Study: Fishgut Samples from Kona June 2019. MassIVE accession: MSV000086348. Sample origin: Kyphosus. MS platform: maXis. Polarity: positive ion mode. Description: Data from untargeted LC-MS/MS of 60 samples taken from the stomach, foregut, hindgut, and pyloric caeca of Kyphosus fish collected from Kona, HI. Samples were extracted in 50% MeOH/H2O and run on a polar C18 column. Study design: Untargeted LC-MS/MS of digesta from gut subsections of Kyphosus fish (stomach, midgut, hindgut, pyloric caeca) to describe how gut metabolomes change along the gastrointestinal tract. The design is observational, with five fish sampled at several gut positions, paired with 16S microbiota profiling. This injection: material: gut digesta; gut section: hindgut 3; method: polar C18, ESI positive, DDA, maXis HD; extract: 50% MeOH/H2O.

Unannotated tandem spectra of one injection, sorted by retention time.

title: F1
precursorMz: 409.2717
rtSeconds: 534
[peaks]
[113.000,100%]
[169.025,45%]
[350.301,4%]
$$$$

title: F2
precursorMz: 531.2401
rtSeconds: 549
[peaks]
[184.888,2%]
[429.211,1%]
[430.216,1%]
[431.221,1%]
[442.211,1%]
[443.229,1%]
[444.229,2%]
[445.241,1%]
[457.234,2%]
[458.249,7%]
[459.248,4%]
[460.255,3%]
[461.251,1%]
[486.244,1%]
[502.210,1%]
[503.209,1%]
[503.247,3%]
[506.254,1%]
[513.234,1%]
[516.222,2%]
[529.225,10%]
[531.239,100%]
$$$$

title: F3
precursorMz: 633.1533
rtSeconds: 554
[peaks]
[226.953,3%]
[494.492,8%]
[633.149,100%]
$$$$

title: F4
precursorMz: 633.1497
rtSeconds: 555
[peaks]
[184.891,7%]
[224.066,5%]
[494.490,29%]
[495.498,10%]
[633.151,100%]
$$$$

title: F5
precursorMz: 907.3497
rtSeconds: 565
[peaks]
[184.074,1%]
[283.021,2%]
[515.199,1%]
[907.351,100%]
$$$$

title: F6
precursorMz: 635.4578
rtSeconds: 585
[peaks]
[128.030,6%]
[184.888,5%]
[469.232,13%]
[470.242,6%]
[548.433,9%]
[549.431,9%]
[617.453,7%]
[632.462,7%]
[633.146,7%]
[633.388,5%]
[633.467,7%]
[635.460,100%]
$$$$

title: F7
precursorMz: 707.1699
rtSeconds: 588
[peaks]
[184.075,8%]
[184.888,2%]
[200.949,4%]
[216.928,3%]
[226.954,2%]
[356.071,2%]
[357.073,2%]
[371.097,2%]
[469.232,3%]
[705.482,2%]
[707.168,100%]
$$$$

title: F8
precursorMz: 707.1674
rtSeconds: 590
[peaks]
[184.074,8%]
[184.887,2%]
[200.952,2%]
[225.061,2%]
[360.026,3%]
[705.490,2%]
[707.170,100%]
$$$$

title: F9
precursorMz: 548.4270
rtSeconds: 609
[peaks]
[80.947,5%]
[132.991,3%]
[158.966,9%]
[184.889,8%]
[216.926,5%]
[218.921,3%]
[284.809,3%]
[320.223,8%]
[545.372,5%]
[548.429,100%]
$$$$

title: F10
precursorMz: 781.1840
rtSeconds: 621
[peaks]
[146.981,3%]
[158.961,3%]
[184.077,4%]
[216.923,12%]
[226.953,6%]
[342.873,3%]
[355.068,3%]
[356.074,7%]
[361.026,2%]
[584.428,6%]
[585.429,4%]
[781.190,100%]
$$$$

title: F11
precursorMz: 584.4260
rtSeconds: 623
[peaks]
[123.038,2%]
[158.965,2%]
[184.890,3%]
[209.079,2%]
[216.924,5%]
[242.848,2%]
[252.877,4%]
[342.202,54%]
[343.207,9%]
[356.218,18%]
[357.225,2%]
[581.285,2%]
[584.426,100%]
$$$$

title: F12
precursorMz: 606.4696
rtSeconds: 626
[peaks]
[80.949,5%]
[90.975,6%]
[128.029,5%]
[135.004,5%]
[184.890,8%]
[200.950,17%]
[216.922,9%]
[364.241,7%]
[519.439,11%]
[557.497,7%]
[603.509,7%]
[606.471,100%]
$$$$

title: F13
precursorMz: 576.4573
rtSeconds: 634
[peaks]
[158.966,6%]
[164.925,4%]
[176.065,4%]
[216.921,5%]
[334.235,11%]
[574.448,4%]
[576.460,100%]
$$$$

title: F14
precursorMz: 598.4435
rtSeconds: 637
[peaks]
[90.976,2%]
[158.964,6%]
[200.951,2%]
[216.921,1%]
[226.951,5%]
[287.194,2%]
[356.219,60%]
[357.222,13%]
[358.223,2%]
[370.234,2%]
[598.443,100%]
$$$$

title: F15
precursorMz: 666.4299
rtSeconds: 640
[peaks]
[90.978,9%]
[158.965,15%]
[216.920,9%]
[226.951,36%]
[356.220,21%]
[370.240,5%]
[598.443,100%]
[599.444,39%]
[600.443,8%]
[606.382,5%]
[664.425,5%]
$$$$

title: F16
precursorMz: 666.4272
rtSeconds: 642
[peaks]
[90.977,5%]
[158.963,15%]
[184.890,2%]
[200.953,5%]
[216.921,5%]
[226.951,30%]
[356.219,22%]
[357.216,5%]
[362.920,2%]
[598.442,100%]
[599.446,33%]
[600.452,7%]
[663.460,2%]
$$$$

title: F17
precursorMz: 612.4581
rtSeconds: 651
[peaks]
[90.977,8%]
[158.964,11%]
[200.950,6%]
[206.897,5%]
[216.923,22%]
[218.920,5%]
[226.953,15%]
[270.979,6%]
[370.234,70%]
[371.238,15%]
[609.340,25%]
[610.346,10%]
[610.478,5%]
[612.456,100%]
$$$$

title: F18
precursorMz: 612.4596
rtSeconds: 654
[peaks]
[90.977,6%]
[123.042,5%]
[158.961,8%]
[216.922,13%]
[226.952,10%]
[370.235,52%]
[371.237,14%]
[609.341,12%]
[610.349,11%]
[612.457,100%]
$$$$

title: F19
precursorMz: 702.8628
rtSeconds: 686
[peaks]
[90.976,10%]
[158.964,26%]
[164.921,4%]
[216.921,4%]
[226.952,84%]
[362.927,17%]
[396.218,13%]
[430.918,7%]
[444.173,5%]
[634.406,100%]
[635.414,31%]
[636.408,13%]
$$$$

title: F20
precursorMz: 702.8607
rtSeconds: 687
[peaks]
[90.978,7%]
[123.039,4%]
[158.964,18%]
[162.051,3%]
[216.922,3%]
[226.951,93%]
[294.938,4%]
[362.924,10%]
[396.216,10%]
[430.912,6%]
[634.410,100%]
[635.411,37%]
[636.414,8%]
$$$$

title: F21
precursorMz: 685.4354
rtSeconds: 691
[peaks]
[685.435,100%]
$$$$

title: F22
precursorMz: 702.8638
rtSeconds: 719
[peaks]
[90.977,6%]
[158.965,23%]
[200.953,3%]
[226.951,100%]
[227.955,4%]
[294.939,9%]
[362.924,13%]
[396.221,5%]
[430.918,6%]
[634.410,81%]
[635.414,31%]
[636.410,11%]
$$$$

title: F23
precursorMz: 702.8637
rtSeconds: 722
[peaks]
[158.963,26%]
[226.951,100%]
[227.955,5%]
[294.940,6%]
[298.023,4%]
[362.926,9%]
[396.217,7%]
[430.913,4%]
[634.409,77%]
[635.414,30%]
[636.425,8%]
$$$$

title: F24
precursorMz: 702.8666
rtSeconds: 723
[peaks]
[90.975,6%]
[158.963,23%]
[226.952,100%]
[294.939,8%]
[362.927,20%]
[396.215,7%]
[430.913,5%]
[634.410,81%]
[635.412,26%]
[636.414,11%]
$$$$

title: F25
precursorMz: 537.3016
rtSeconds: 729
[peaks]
[132.989,4%]
[142.940,14%]
[200.951,8%]
[226.955,5%]
[265.104,6%]
[281.297,12%]
[282.279,100%]
[283.283,20%]
[299.304,25%]
[300.311,6%]
$$$$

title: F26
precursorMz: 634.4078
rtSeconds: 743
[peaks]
[90.976,3%]
[158.964,15%]
[226.951,30%]
[227.956,1%]
[294.936,2%]
[362.924,2%]
[379.193,1%]
[382.200,1%]
[396.215,22%]
[397.217,5%]
[398.204,1%]
[410.231,1%]
[422.194,1%]
[632.374,1%]
[634.407,100%]
$$$$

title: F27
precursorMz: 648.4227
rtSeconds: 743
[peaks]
[142.937,1%]
[158.964,1%]
[164.918,2%]
[200.952,1%]
[226.950,4%]
[252.878,1%]
[330.238,1%]
[396.213,2%]
[408.216,1%]
[410.231,16%]
[411.235,7%]
[412.226,2%]
[436.209,2%]
[508.506,1%]
[578.375,1%]
[646.405,5%]
[648.423,100%]
$$$$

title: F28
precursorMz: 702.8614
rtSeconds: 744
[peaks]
[90.976,5%]
[158.963,23%]
[226.951,100%]
[227.955,4%]
[294.938,5%]
[362.925,19%]
[430.911,8%]
[634.406,9%]
[635.410,3%]
$$$$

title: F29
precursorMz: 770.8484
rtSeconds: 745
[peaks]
[90.976,3%]
[158.963,17%]
[226.951,100%]
[227.953,3%]
[294.939,7%]
[362.925,26%]
[430.913,15%]
[498.900,4%]
[566.884,2%]
$$$$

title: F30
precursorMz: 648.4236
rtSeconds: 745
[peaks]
[142.938,3%]
[158.964,4%]
[164.919,6%]
[200.947,3%]
[226.951,5%]
[396.214,3%]
[410.233,25%]
[411.235,6%]
[436.209,2%]
[529.327,3%]
[646.410,5%]
[648.422,100%]
$$$$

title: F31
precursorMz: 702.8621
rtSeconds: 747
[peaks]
[90.975,2%]
[158.964,28%]
[226.951,100%]
[227.956,4%]
[294.938,5%]
[362.926,15%]
[430.916,5%]
[634.403,5%]
[635.411,3%]
[636.416,3%]
$$$$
